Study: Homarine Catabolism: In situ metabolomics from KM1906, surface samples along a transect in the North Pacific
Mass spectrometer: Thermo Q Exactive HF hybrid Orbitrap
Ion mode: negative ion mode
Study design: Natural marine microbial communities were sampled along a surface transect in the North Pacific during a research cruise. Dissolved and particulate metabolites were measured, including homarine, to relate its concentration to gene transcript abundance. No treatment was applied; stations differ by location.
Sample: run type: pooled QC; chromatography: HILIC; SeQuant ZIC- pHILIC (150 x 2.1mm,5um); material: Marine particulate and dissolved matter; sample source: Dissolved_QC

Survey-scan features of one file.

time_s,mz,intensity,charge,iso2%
817,256.237,9.0e4,-,-
817,88.003,5.5e4,-,-
819,146.097,1.1e5,-,-
819,135.035,9.1e4,-,-
819,227.058,8.3e4,-,-
819,283.630,7.7e4,-,-
820,92.024,2.4e5,-,-
820,68.013,2.3e5,-,-
820,120.056,1.7e5,-,-
820,420.855,1.1e5,-,-
820,98.024,9.6e4,-,-
820,121.051,9.3e4,-,-
820,311.902,8.1e4,-,-
820,86.024,6.3e4,-,-
820,96.008,4.8e4,-,-
822,171.138,7.2e4,-,-
823,249.970,8.1e4,-,-
825,61.001,2.3e5,-,-
825,398.873,7.3e4,-,-
825,211.787,6.1e4,-,-
825,150.937,6.1e4,-,-
827,96.969,1.4e5,-,-
827,268.925,6.3e4,-,-
828,336.899,1.4e5,-,-
828,212.240,1.1e5,-,-
828,140.977,8.7e4,-,-
828,140.965,7.8e4,-,-
828,137.940,6.8e4,-,-
828,459.327,5.7e4,-,-
829,235.122,6.3e4,-,-
829,196.935,5.1e4,-,-
830,61.036,7.9e4,-,-
830,256.915,6.3e4,-,-
830,458.840,5.6e4,-,-
831,246.930,9.7e4,-,-
831,146.024,4.5e4,-,-
832,215.083,6.1e4,-,-
832,436.858,5.2e4,-,-
832,124.104,4.7e4,-,-
833,276.932,8.9e4,-,-
